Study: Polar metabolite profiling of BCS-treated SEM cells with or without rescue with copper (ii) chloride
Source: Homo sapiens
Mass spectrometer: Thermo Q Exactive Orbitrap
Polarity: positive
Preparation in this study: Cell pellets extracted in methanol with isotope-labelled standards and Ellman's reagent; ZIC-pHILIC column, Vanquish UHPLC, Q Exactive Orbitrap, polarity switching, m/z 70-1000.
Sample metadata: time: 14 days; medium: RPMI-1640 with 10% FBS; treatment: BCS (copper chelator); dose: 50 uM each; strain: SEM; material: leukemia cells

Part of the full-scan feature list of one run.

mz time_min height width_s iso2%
209.154 11.28 9.1e4 427 -
96.044 11.28 7.1e4 35 -
71.086 11.28 7.0e4 21 -
123.092 11.28 6.9e4 114 -
138.055 11.28 6.7e4 55 -
175.123 11.28 6.7e4 9 -
270.083 11.28 6.6e4 32 -
529.988 11.30 3.7e5 7 -
882.052 11.30 3.6e5 10 29
343.039 11.30 1.9e5 21 -
567.082 11.30 1.5e5 7 -
70.029 11.30 1.4e5 10 -
254.108 11.30 7.1e4 107 -
156.027 11.33 8.6e5 12 -
170.092 11.33 3.6e5 188 -
222.108 11.33 3.2e5 18 -
258.061 11.33 2.4e5 13 -
727.992 11.33 1.8e5 16 -
200.030 11.33 1.7e5 12 -
266.088 11.33 1.1e5 44 -
240.059 11.33 1.0e5 12 -
391.039 11.33 1.0e5 10 -
312.092 11.33 9.6e4 36 -
182.006 11.33 8.9e4 9 -
397.043 11.33 8.3e4 9 -
664.454 11.33 6.8e4 57 -
317.047 11.35 2.1e5 12 -
397.056 11.35 2.1e5 10 -
413.020 11.35 1.3e5 10 -
333.057 11.35 1.3e5 9 -
205.155 11.35 1.0e5 18 -
308.069 11.35 9.5e4 35 -
363.066 11.35 7.7e4 12 -
261.037 11.35 7.7e4 9 -
198.185 11.35 6.8e4 141 -
221.014 11.37 3.5e5 15 -
236.988 11.37 1.1e5 13 -
277.009 11.37 1.1e5 10 -
362.118 11.37 1.1e5 11 -
91.054 11.37 9.4e4 447 -
287.037 11.37 8.9e4 11 -
118.065 11.37 7.6e4 211 -
293.097 11.37 6.9e4 18 -
744.079 11.40 9.8e4 14 -
360.112 11.42 2.4e5 11 -
365.068 11.42 2.4e5 17 -
248.077 11.42 1.3e5 12 -
387.064 11.42 1.1e5 23 -
155.081 11.42 1.0e5 27 -
245.027 11.42 7.5e4 8 -
307.065 11.45 1.5e5 12 -
252.992 11.48 1.5e5 20 -
343.052 11.50 2.7e5 11 -
231.011 11.50 1.6e5 18 -
171.101 11.50 6.6e4 21 -
350.155 11.53 1.5e5 11 -
324.103 11.53 1.2e5 11 -
363.150 11.53 7.8e4 8 -
175.181 11.55 1.8e5 26 -
645.127 11.55 9.3e4 18 -
340.026 11.55 9.2e4 47 -
288.071 11.58 1.3e5 14 -
484.275 11.58 1.3e5 14 -
263.087 11.58 1.1e5 14 -
262.139 11.58 7.5e4 12 -
236.124 11.60 7.8e4 17 -
181.008 11.63 1.9e5 21 -
290.146 11.63 1.6e5 15 -
175.144 11.65 2.0e5 15 -
238.038 11.68 1.7e5 14 -
340.079 11.68 9.5e4 11 -
261.037 11.68 7.8e4 12 -
391.959 11.70 6.6e4 23 -
364.098 11.75 2.0e5 12 -
746.095 11.81 2.2e5 12 -
347.071 11.81 2.1e5 12 -
195.025 11.83 5.1e5 12 -
123.040 11.83 4.4e5 18 15
164.067 11.83 2.7e5 23 -
228.975 11.83 1.5e5 11 -
289.066 11.83 9.9e4 12 -
265.976 11.83 9.0e4 12 -
236.051 11.83 8.7e4 12 -
254.996 11.83 7.7e4 17 -
212.056 11.83 6.8e4 15 -
141.051 11.86 2.3e5 20 -
217.045 11.86 2.1e5 11 -
276.071 11.86 1.5e5 12 -
156.991 11.86 1.5e5 11 -
211.003 11.86 1.1e5 14 -
213.035 11.86 9.5e4 12 -
329.058 11.86 9.0e4 14 -
115.964 11.86 8.3e4 9 -
366.065 11.86 8.2e4 12 -
281.953 11.86 7.9e4 14 -
225.978 11.86 7.5e4 11 -
616.158 11.88 9.6e4 14 -
281.026 11.88 8.5e4 12 -
613.154 11.91 4.9e5 14 9
117.114 11.91 2.1e5 17 -
310.086 11.91 1.6e5 11 -
264.071 11.91 1.3e5 14 -
675.080 11.91 1.1e5 12 -
207.109 11.91 8.8e4 15 -
635.139 11.91 8.5e4 12 -
203.150 11.93 6.1e5 18 -
164.103 11.93 4.6e5 21 -
210.061 11.93 1.6e5 12 -
641.146 11.93 1.5e5 14 -
215.016 11.96 4.8e5 11 -
590.088 11.96 3.2e5 12 -
277.102 11.96 1.8e5 11 -
134.967 11.96 1.2e5 21 -
156.948 11.96 8.7e4 21 -
208.093 11.96 6.7e4 47 -
248.076 11.98 6.7e5 11 -
270.058 11.98 2.7e5 9 -
286.032 11.98 8.3e4 8 -
322.076 12.01 4.3e5 11 -
278.086 12.01 1.6e5 12 -
388.086 12.01 6.9e4 17 -
319.076 12.03 3.2e5 11 -
245.077 12.03 2.3e5 14 -
208.045 12.03 6.8e4 12 -
263.087 12.06 5.2e5 12 -
249.072 12.06 2.9e5 11 -
271.054 12.06 8.7e4 11 -
285.069 12.06 8.2e4 12 -
142.939 12.08 3.4e5 12 -
164.921 12.08 1.6e5 14 -
262.888 12.08 1.3e5 9 -
215.081 12.08 1.0e5 6 -
201.040 12.08 8.9e4 15 -
280.066 12.11 1.9e5 11 -
444.030 12.19 7.5e5 21 -
484.975 12.19 2.1e5 18 -
502.002 12.19 1.4e5 17 -
466.012 12.21 1.8e5 18 -
506.941 12.21 1.0e5 20 -
128.954 12.24 9.9e4 15 -
152.056 12.24 9.5e4 30 -
310.008 12.26 6.8e4 12 -
215.016 12.29 2.4e5 23 -
175.180 12.29 1.8e5 50 -
294.082 12.31 6.7e4 30 -
389.031 12.39 5.9e5 12 -
384.076 12.39 3.9e5 12 -
606.083 12.39 3.1e5 11 -
160.076 12.39 1.9e5 81 -
362.984 12.39 1.2e5 17 -
296.984 12.39 8.4e4 17 -
411.013 12.39 8.1e4 12 -
384.966 12.39 6.6e4 14 -
322.992 12.41 3.2e5 18 -
341.002 12.41 1.9e5 18 -
628.063 12.41 1.1e5 11 -
322.033 12.41 9.7e4 17 -
235.092 12.44 1.8e5 21 -
320.000 12.44 1.8e5 18 -
464.939 12.44 1.5e5 14 -
483.972 12.44 1.1e5 14 -
284.991 12.44 1.1e5 17 -
364.202 12.44 6.8e4 12 -
118.079 12.46 8.3e5 134 -
234.077 12.46 7.5e5 24 -
250.051 12.46 1.7e5 38 -
259.939 12.46 1.5e5 17 -
499.950 12.46 1.0e5 14 -
706.077 12.46 7.9e4 35 -
164.085 12.49 2.9e5 136 -
483.991 12.49 1.7e5 17 -
258.061 12.49 1.1e5 14 -
241.034 12.49 1.0e5 11 -
304.023 12.49 1.0e5 17 -
706.220 12.49 9.7e4 24 -
142.948 12.49 9.3e4 30 -
505.958 12.49 7.5e4 20 -
263.016 12.51 1.5e5 11 -
371.012 12.51 9.1e4 17 -
353.002 12.54 1.0e5 17 -
188.176 12.56 4.5e5 72 -
618.068 12.56 9.9e4 23 -
171.102 12.56 6.6e4 68 -
270.148 12.59 4.1e5 62 -
328.095 12.59 9.8e4 9 -
706.364 12.59 7.5e4 20 -
302.243 12.59 7.3e4 64 -
350.056 12.61 4.5e5 12 -
611.174 12.61 4.4e5 8 -
289.066 12.61 3.3e5 11 -
351.150 12.61 3.3e5 9 -
539.163 12.61 3.3e5 11 -
288.082 12.61 3.3e5 11 -
159.040 12.61 2.7e5 11 -
364.145 12.61 2.4e5 11 -
649.131 12.61 2.0e5 8 -
70.350 12.61 1.9e5 6 -
136.039 12.61 1.2e5 11 -
185.056 12.61 1.2e5 11 -
476.197 12.61 1.1e5 11 -
270.072 12.61 8.8e4 8 -
655.141 12.61 8.8e4 8 -
369.087 12.61 7.2e4 9 -
131.045 12.61 6.8e4 8 -
406.050 12.61 6.6e4 8 -
245.077 12.64 2.0e5 9 -
88.039 12.64 1.3e5 11 -
306.074 12.64 9.7e4 11 -
409.155 12.64 8.4e4 8 -
306.078 12.64 8.3e4 8 -
366.030 12.64 7.6e4 11 -
189.160 12.67 5.0e5 17 -
705.934 12.67 6.9e4 41 -
372.037 12.69 9.0e4 14 -
617.818 12.77 9.7e4 47 -
424.101 12.79 3.3e5 12 -
164.091 12.79 1.5e5 133 -
547.080 12.82 2.9e5 17 -
116.071 12.84 8.1e5 20 -
115.087 12.84 2.0e5 20 -
369.248 12.87 1.9e5 21 -
110.071 12.89 2.0e5 137 -
300.053 12.94 1.3e5 18 -
272.022 12.94 1.1e5 20 -
254.996 12.97 8.0e5 18 -
405.026 13.02 1.9e5 11 -
400.070 13.02 1.4e5 12 -
308.090 13.02 6.5e4 17 -
545.981 13.10 2.5e5 17 -
605.003 13.10 8.2e4 15 -
706.365 13.12 6.6e4 12 -
563.975 13.15 8.1e5 18 14
144.102 13.15 4.7e5 24 -
561.942 13.15 1.8e5 15 -
585.958 13.15 1.3e5 21 -
405.008 13.15 1.1e5 11 -
576.918 13.15 1.0e5 21 -
583.925 13.15 7.7e4 17 -
545.967 13.17 2.2e5 18 -
617.943 13.17 1.5e5 26 -
586.992 13.17 1.1e5 17 -
598.067 13.17 1.1e5 11 -
243.158 13.17 1.0e5 18 -
562.991 13.17 9.6e4 17 -
567.946 13.17 7.3e4 21 -
152.057 13.20 2.1e5 58 -
709.786 13.22 1.5e5 35 -
710.216 13.22 1.2e5 49 -
621.314 13.22 1.2e5 35 -
708.506 13.22 6.9e4 55 -
377.117 13.30 1.2e5 11 -
399.099 13.30 1.1e5 9 -
621.564 13.33 9.0e4 46 -
175.144 13.33 7.7e4 21 -
279.011 13.35 4.6e5 12 -
257.029 13.35 1.1e5 11 -
621.690 13.35 8.2e4 20 -
101.071 13.35 7.8e4 462 -
828.253 13.38 7.8e4 66 -
712.215 13.53 9.9e4 9 -
988.641 13.61 2.0e5 17 -
989.053 13.61 6.7e4 14 -
988.700 13.68 2.2e5 14 -
988.936 13.68 8.4e4 15 -
933.717 13.68 8.2e4 14 -
988.583 13.71 1.8e5 14 -
391.959 13.71 1.1e5 316 -
988.347 13.71 9.8e4 14 -
988.877 13.71 8.2e4 20 -
933.775 13.76 8.1e4 15 -
988.464 13.79 1.6e5 20 -
988.819 13.81 2.0e5 20 -
988.760 13.81 1.6e5 15 -
709.643 13.84 9.0e4 31 -
441.269 13.84 6.8e4 32 -
988.523 13.86 1.5e5 23 -
988.406 13.86 1.3e5 9 -
988.994 13.86 9.5e4 20 -
246.181 13.89 5.4e5 17 -
367.133 13.89 7.7e4 9 -
276.071 13.89 7.0e4 11 -
360.032 13.91 2.2e5 12 -
304.065 13.91 1.9e5 11 -
388.021 13.91 7.2e4 11 -
194.045 13.91 7.2e4 11 -
366.039 13.94 1.9e5 12 -
84.081 13.94 9.6e4 21 -
617.818 13.94 8.8e4 24 -
169.094 13.94 8.7e4 18 -
154.124 13.96 4.4e5 20 -
136.100 13.96 2.7e5 18 -
154.130 13.96 1.3e5 17 -
366.213 13.96 8.6e4 17 -
371.059 13.96 6.7e4 20 -
199.091 13.99 2.2e5 20 -
177.109 13.99 2.0e5 18 -
90.094 13.99 1.8e5 20 -
709.929 13.99 1.8e5 44 -
828.085 13.99 1.0e5 9 -
191.077 13.99 9.1e4 23 -
779.604 14.04 8.3e4 26 -
171.101 14.04 7.8e4 35 -
714.471 14.06 7.1e4 15 -
779.512 14.06 7.1e4 33 -
714.722 14.09 1.5e5 15 -
714.554 14.09 1.3e5 27 -
714.638 14.12 1.4e5 24 -
714.805 14.24 1.6e5 33 -
714.889 14.32 1.1e5 20 -
127.112 14.32 7.7e4 487 -
712.071 14.34 1.1e5 30 -
261.242 14.34 6.7e4 420 -
712.357 14.39 1.2e5 33 -
537.166 14.39 6.6e4 114 -
175.108 14.42 2.3e5 18 -
157.108 14.42 9.9e4 11 -
187.096 14.42 8.5e4 39 -
153.127 14.42 7.3e4 26 -
75.075 14.42 6.7e4 6 -
827.918 14.42 6.5e4 39 -
173.999 14.44 8.7e4 15 -
130.097 14.47 7.5e5 11 -
175.111 14.47 5.4e5 15 -
175.125 14.47 3.9e5 27 -
175.129 14.47 2.3e5 27 -
621.565 14.47 1.1e5 24 -
238.115 14.47 9.9e4 18 -
70.065 14.49 2.9e5 23 -
116.071 14.49 2.8e5 30 -
185.118 14.49 2.1e5 15 -
253.096 14.49 1.8e5 23 -
710.072 14.49 1.6e5 15 -
710.359 14.49 1.3e5 47 -
712.501 14.49 1.0e5 30 -
179.091 14.49 1.0e5 20 -
621.439 14.49 9.8e4 47 -
263.104 14.49 9.7e4 21 -
122.084 14.49 8.8e4 23 -
171.102 14.49 8.6e4 46 -
158.092 14.52 7.6e5 26 -
138.105 14.52 2.7e5 23 -
185.120 14.52 2.3e5 18 -
187.131 14.52 1.5e5 21 -
157.108 14.52 1.4e5 12 -
621.314 14.52 9.1e4 52 -
386.205 14.52 8.3e4 18 -
779.695 14.52 7.2e4 15 -
477.367 14.52 7.1e4 87 -
175.136 14.52 7.1e4 14 -
254.092 14.52 6.7e4 20 -
197.101 14.55 8.6e5 20 -
218.186 14.55 5.2e5 120 -
184.130 14.55 4.8e5 24 -
167.104 14.55 2.6e5 24 -
229.091 14.55 1.4e5 18 -
75.075 14.55 1.3e5 14 -
100.087 14.55 1.2e5 62 -
621.190 14.55 1.1e5 6 -
828.253 14.55 1.1e5 15 -
213.075 14.55 9.8e4 23 -
371.211 14.55 8.4e4 9 -
127.075 14.55 7.7e4 454 -
176.249 14.55 7.1e4 24 -
175.098 14.55 7.0e4 26 -
175.112 14.57 5.8e5 23 -
219.083 14.57 2.7e5 23 -
175.131 14.57 1.2e5 26 -
259.075 14.57 6.5e4 17 -
207.109 14.60 3.7e5 18 -
185.119 14.60 3.0e5 24 -
391.051 14.60 8.0e4 29 -
304.899 14.65 9.0e4 213 -
163.071 14.67 1.1e5 88 -
367.092 14.67 9.0e4 47 -
382.875 14.70 7.5e4 294 -
107.070 14.72 1.1e5 566 -
400.886 14.85 1.1e5 213 -
396.914 14.85 1.1e5 263 -
189.135 15.05 3.0e5 21 -
712.072 15.05 7.7e4 20 -
171.102 15.15 6.8e4 12 -
154.044 15.18 1.9e5 518 -
712.215 15.41 1.2e5 14 -
146.092 15.43 3.2e5 37 -
621.440 15.43 9.1e4 54 -
250.988 15.49 7.1e4 129 -
129.066 15.51 1.3e5 43 -
828.253 15.54 9.8e4 32 -
113.071 15.66 2.0e5 105 -
623.314 15.66 7.1e4 47 -
621.565 15.66 6.6e4 60 -
322.909 15.69 9.3e4 288 -
173.117 15.69 8.1e4 375 -
712.072 15.74 8.3e4 43 -
198.113 15.74 8.1e4 207 -
161.096 15.74 7.1e4 187 -
186.149 15.77 6.6e4 436 -
828.086 15.79 8.4e4 34 -
621.189 15.82 8.2e4 28 -
117.070 15.84 1.3e5 119 -
